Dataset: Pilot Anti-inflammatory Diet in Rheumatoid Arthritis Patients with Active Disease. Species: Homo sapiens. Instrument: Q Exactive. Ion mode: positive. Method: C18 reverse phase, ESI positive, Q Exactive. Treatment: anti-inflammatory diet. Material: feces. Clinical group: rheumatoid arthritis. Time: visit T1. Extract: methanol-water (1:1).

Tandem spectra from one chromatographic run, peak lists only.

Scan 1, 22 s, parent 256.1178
# BIG PEAKS [33-100%]
126.0552	256.1199
# MID-SIZE PEAKS [8-33%]
55.0550	70.0658	84.0813	85.0290	101.0601	110.0715	156.0654	228.1817	238.1045
# SMALL PEAKS [0-8%]
72.0815	81.0340	83.0497	84.0449	86.0970	108.0447	111.0557	112.0872	116.0710	129.1024	138.0547	157.1082	182.0799	192.0650	210.1124	232.9969	238.0693

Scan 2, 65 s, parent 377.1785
# BIG PEAKS [33-100%]
377.1768
# MID-SIZE PEAKS [8-33%]
70.0655	72.0813	84.0812	309.9387
# SMALL PEAKS [0-8%]
136.0051	175.7940	216.7826	259.1200

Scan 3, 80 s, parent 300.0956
# BIG PEAKS [33-100%]
300.0951
# MID-SIZE PEAKS [8-33%]
70.0658	84.0811	86.0969
# SMALL PEAKS [0-8%]
72.0816	105.1326	116.8701	141.1030	223.0051

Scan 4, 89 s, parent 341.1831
# BIG PEAKS [33-100%]
341.1807
# MID-SIZE PEAKS [8-33%]
84.0813	196.1445	283.1397	309.9708
# SMALL PEAKS [0-8%]
56.8968	70.0657	83.0608	86.0605	86.0967	106.8610	197.0519	293.9776

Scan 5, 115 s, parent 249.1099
# BIG PEAKS [33-100%]
249.1075
# MID-SIZE PEAKS [8-33%]
84.0817	120.0814
# SMALL PEAKS [0-8%]
86.0969	101.0606	112.9429	149.0714	176.1056	212.0803

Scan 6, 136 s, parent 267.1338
# BIG PEAKS [33-100%]
219.1125	231.1135	267.1367
# MID-SIZE PEAKS [8-33%]
70.0661	72.0816	84.0816	86.0971	120.0814	136.0759	175.1237	203.1183	221.1303	249.1238
# SMALL PEAKS [0-8%]
82.0659	110.0716	121.0728	172.8791	173.1068	195.1138	208.1198

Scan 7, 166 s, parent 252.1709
# BIG PEAKS [33-100%]
252.1725
# MID-SIZE PEAKS [8-33%]
84.0814	152.1075	206.1536	224.1761	234.1495
# SMALL PEAKS [0-8%]
70.0658	80.0684	86.0966	120.0810	182.1534	183.9830	185.0274	234.1118	243.8580

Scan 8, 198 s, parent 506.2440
# BIG PEAKS [33-100%]
202.0644
# MID-SIZE PEAKS [8-33%]
156.0589	180.1019
# SMALL PEAKS [0-8%]
70.0659	84.0814	86.0973	116.0715	120.0812

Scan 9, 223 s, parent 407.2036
# BIG PEAKS [33-100%]
70.0658	72.0815	83.0864	93.0700	109.1016	126.0913	145.1017	180.1024	295.9673	303.3160	325.2218	337.7402	347.2195	389.2353
# MID-SIZE PEAKS [8-33%]
55.0548

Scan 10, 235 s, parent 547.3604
# BIG PEAKS [33-100%]
547.3660
# MID-SIZE PEAKS [8-33%]
255.1494	422.2418
# SMALL PEAKS [0-8%]
50.0150	77.0420	86.0973	125.8710	180.1013	278.2855	310.0099	407.0862	529.3472

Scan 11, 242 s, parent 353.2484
# BIG PEAKS [33-100%]
67.0550	79.0546	81.0703	83.0861	84.0812	86.0969	95.0860	105.0705	143.0858	145.1014	155.0863	157.1011	159.1176	197.1333	223.1492	235.1484	243.1376	253.1584	271.1691	307.2425	335.2359
# MID-SIZE PEAKS [8-33%]
93.0699	149.1316	161.0617	180.1005

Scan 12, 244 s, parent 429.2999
# BIG PEAKS [33-100%]
257.1534	271.1693	393.2794	411.2888
# MID-SIZE PEAKS [8-33%]
55.0550	81.0703	93.0704	95.0859	101.0600	105.0702	107.0859	109.1017	119.0859	121.1014	123.1173	133.1012	135.1172	145.1012	147.1168	157.1011	159.1173	161.1324	171.1171	173.1329	197.1325	211.1481	239.1428	251.1793

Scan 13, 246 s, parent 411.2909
# BIG PEAKS [33-100%]
393.2789	411.2847
# MID-SIZE PEAKS [8-33%]
95.0860	107.0863	121.1016	145.1010	147.1163	157.1016	159.1171	257.1534	271.1697	375.2688
# SMALL PEAKS [0-8%]
81.0706	93.0704	99.0446	109.1016	119.0860	123.1173	161.1328	169.1016	171.1171	183.1170	185.1332	187.1487	197.1330	211.1485	237.1648	283.1706

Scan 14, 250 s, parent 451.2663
# BIG PEAKS [33-100%]
451.2670
# MID-SIZE PEAKS [8-33%]
81.0706	95.0861	109.1017	119.0860	133.1015	326.1573
# SMALL PEAKS [0-8%]
70.0659	79.0548	83.0860	93.0705	105.0705	107.0858	121.1013	135.1171	145.1011	150.9303	157.1013	159.1164	171.1177	185.1331	187.1489	197.1317	199.1493	234.1207	245.1532	349.2332	391.2448

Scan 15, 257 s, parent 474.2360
# BIG PEAKS [33-100%]
202.0839	315.1679	474.2373
# MID-SIZE PEAKS [8-33%]
148.0733	160.0757	327.1678
# SMALL PEAKS [0-8%]
109.1020	184.0733	188.0688	190.0841	349.1540

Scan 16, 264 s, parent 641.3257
# BIG PEAKS [33-100%]
212.0654	224.0656	337.1499
# MID-SIZE PEAKS [8-33%]
315.1684	349.1496
# SMALL PEAKS [0-8%]
73.0657	103.0255	107.0285	180.1008	323.1321	347.0322	395.3524	447.0289	546.2349

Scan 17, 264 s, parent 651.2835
# BIG PEAKS [33-100%]
365.1158
# MID-SIZE PEAKS [8-33%]
180.1019	347.1052	359.1053	472.1906	651.2831
# SMALL PEAKS [0-8%]
108.0814	252.0324	293.0951	305.0953	317.0956	321.1260	329.0960	333.1250	377.1170	401.1158	526.2026

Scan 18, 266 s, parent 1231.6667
# BIG PEAKS [33-100%]
349.1433
# MID-SIZE PEAKS [8-33%]
224.0599	331.1337	367.1538	385.1425	456.2159	510.2251
# SMALL PEAKS [0-8%]
84.0069	91.9185	220.1582	242.0681	317.1884	361.1488	408.7453	516.0294	635.3077	760.6337

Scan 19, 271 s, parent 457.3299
# BIG PEAKS [33-100%]
457.3271
# MID-SIZE PEAKS [8-33%]
86.9766	95.0860	109.1016	119.0862	121.1013	145.1013	147.1165	149.0961	165.0908	173.1325	201.1639	213.1637	357.4401
# SMALL PEAKS [0-8%]
105.0925	161.1330	338.7052

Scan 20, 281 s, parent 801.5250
# BIG PEAKS [33-100%]
411.2505	413.2658
# MID-SIZE PEAKS [8-33%]
412.2537

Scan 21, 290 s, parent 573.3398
# BIG PEAKS [33-100%]
202.0840	315.1679	327.1680
# MID-SIZE PEAKS [8-33%]
146.0574	148.0732	573.3422
# SMALL PEAKS [0-8%]
104.0594	184.0732	269.1637	281.1625	323.2927	392.9662

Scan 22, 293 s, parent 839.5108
# BIG PEAKS [33-100%]
411.1978	429.2085
# MID-SIZE PEAKS [8-33%]
409.1806	427.1890	445.2022	446.2056	447.2079	465.2150
# SMALL PEAKS [0-8%]
52.0256	126.9357	181.9863	283.1343	305.7326	371.9283

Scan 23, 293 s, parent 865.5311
# BIG PEAKS [33-100%]
80.9485	473.2405
# MID-SIZE PEAKS [8-33%]
82.9455	437.2639
# SMALL PEAKS [0-8%]
415.2800	435.2507	473.3212

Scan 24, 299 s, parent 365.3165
# BIG PEAKS [33-100%]
365.3171
# MID-SIZE PEAKS [8-33%]
69.0706	81.0705	93.0702	95.0861	107.0858	109.1015	121.1015	133.1016	255.2097
# SMALL PEAKS [0-8%]
83.0859	97.1020	122.8832	135.1158	145.1011	149.1330	159.1171	161.1318	199.1484	201.1632	241.1948	304.9644

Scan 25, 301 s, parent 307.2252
# BIG PEAKS [33-100%]
307.2244
# MID-SIZE PEAKS [8-33%]
57.0706	67.0549	81.0704	93.0705	95.0860	107.0858	109.1014	125.0966	279.2317
# SMALL PEAKS [0-8%]
55.0549	69.0705	79.0546	83.0863	91.0545	97.0648	97.1016	111.0443	111.0806	119.0858	121.1014	131.0853	133.1013	149.0960	149.1324	159.1165	195.1381	209.1537

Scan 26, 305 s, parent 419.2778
# BIG PEAKS [33-100%]
419.2771
# MID-SIZE PEAKS [8-33%]
81.0703	95.0860	359.2587
# SMALL PEAKS [0-8%]
50.9868	93.0697	105.0703	350.8217

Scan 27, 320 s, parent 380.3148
# BIG PEAKS [33-100%]
60.0452	102.0554	380.3141
# SMALL PEAKS [0-8%]
58.0659	67.0548	69.0707	81.0705	95.0860	109.1018	119.0862	121.1014	303.2682	320.2953

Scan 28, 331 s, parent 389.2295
# BIG PEAKS [33-100%]
389.2280
# MID-SIZE PEAKS [8-33%]
125.0208	145.1014	329.2085
# SMALL PEAKS [0-8%]
77.9071	81.0703	107.0857	146.1187	155.0013	371.7222

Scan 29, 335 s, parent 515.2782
# BIG PEAKS [33-100%]
203.0210	415.2133
# MID-SIZE PEAKS [8-33%]
413.1980	433.2248	451.2286	497.3658
# SMALL PEAKS [0-8%]
95.0863	121.9047	128.8714

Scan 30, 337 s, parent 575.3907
# BIG PEAKS [33-100%]
575.3925
# MID-SIZE PEAKS [8-33%]
281.1730	317.2092	353.2296
# SMALL PEAKS [0-8%]
59.9968	159.9265	185.0032	186.7782	257.1915	312.3788	350.3046	406.7589	474.0281	557.3834

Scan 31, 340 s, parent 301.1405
# BIG PEAKS [33-100%]
301.1445
# MID-SIZE PEAKS [8-33%]
67.0549	81.0706	95.0861	109.1014	273.1599	283.2419
# SMALL PEAKS [0-8%]
93.0703	95.0490	105.0704	107.0858	121.1014	124.1369	133.1017	147.1171	149.1327	159.1173	173.1329	185.1321

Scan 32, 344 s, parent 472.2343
# BIG PEAKS [33-100%]
449.2200
# MID-SIZE PEAKS [8-33%]
203.0212	355.1564	357.1725	373.1681	375.1832	431.2082
# SMALL PEAKS [0-8%]
85.0791	95.0862	143.0011	147.1171	185.0110	189.0059	241.2928	359.1491	377.4278	407.1302	448.5019	472.2400

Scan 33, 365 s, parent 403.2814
# BIG PEAKS [33-100%]
403.2823
# MID-SIZE PEAKS [8-33%]
149.0965	151.0753	177.0916	191.1073
# SMALL PEAKS [0-8%]
89.0147	221.0376	290.9373	355.1491

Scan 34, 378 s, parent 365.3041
# BIG PEAKS [33-100%]
67.0549	69.0706	79.0549	81.0705	93.0704	95.0860	107.0859	109.1015	121.1014	135.1169	365.3026
# MID-SIZE PEAKS [8-33%]
55.0550	57.0706	69.0342	83.0860	91.0547	97.1015	105.0703	119.0860	123.1170	133.1012	137.1327	147.1166	149.1325	161.1326	175.1484	287.2736	305.2834

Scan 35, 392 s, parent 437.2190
# BIG PEAKS [33-100%]
157.0161	169.0158	195.0674	199.0264	269.0319	283.0472	437.2204
# MID-SIZE PEAKS [8-33%]
131.0007	153.0214	155.0008	167.0365	171.0320	172.9743	181.0522	183.0317	185.0104	187.0272	190.9843	195.0322	197.0477	201.0429	209.0485	209.0839	213.0426	227.0221	297.0645	349.2047	377.2007

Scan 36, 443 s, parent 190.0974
# BIG PEAKS [33-100%]
190.0962
# MID-SIZE PEAKS [8-33%]
107.0606	125.0710	148.0865	149.0816
# SMALL PEAKS [0-8%]
66.0344	80.9619	84.0446	104.0082	108.0556	130.0245	132.0547	149.0231	149.0709	150.0662	172.0864	173.0815

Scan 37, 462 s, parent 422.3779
# BIG PEAKS [33-100%]
422.3779
# MID-SIZE PEAKS [8-33%]
310.0373
# SMALL PEAKS [0-8%]
63.9994	100.0480	111.8422	140.8426	144.9613	198.0712	206.8641	223.9968

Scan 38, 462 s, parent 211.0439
# BIG PEAKS [33-100%]
152.0067	168.0767
# MID-SIZE PEAKS [8-33%]
150.0666	151.0115	169.0806
# SMALL PEAKS [0-8%]
59.0072	85.0492	93.0253	119.9572	151.0692

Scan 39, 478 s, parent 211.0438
# BIG PEAKS [33-100%]
152.0067
# MID-SIZE PEAKS [8-33%]
151.0119	168.0768	169.0807	211.0453
# SMALL PEAKS [0-8%]
59.9801	103.1082	119.9572	170.0305

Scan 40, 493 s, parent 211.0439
# BIG PEAKS [33-100%]
152.0068
# MID-SIZE PEAKS [8-33%]
151.0118	168.0771	170.0298
# SMALL PEAKS [0-8%]
60.9949	91.0954	108.0953	119.9583	147.0445	169.0798	199.8626	203.8223

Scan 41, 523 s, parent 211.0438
# BIG PEAKS [33-100%]
152.0067
# MID-SIZE PEAKS [8-33%]
151.0113	170.0299
# SMALL PEAKS [0-8%]
63.9665	65.0723

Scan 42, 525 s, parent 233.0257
# BIG PEAKS [33-100%]
87.9776	104.0086
# MID-SIZE PEAKS [8-33%]
83.0611	147.0142	150.0661
# SMALL PEAKS [0-8%]
105.0031	190.1924

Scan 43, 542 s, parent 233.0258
# BIG PEAKS [33-100%]
87.9776	104.0087
# MID-SIZE PEAKS [8-33%]
83.0610	105.0040	147.0144	150.0663
# SMALL PEAKS [0-8%]
182.8460
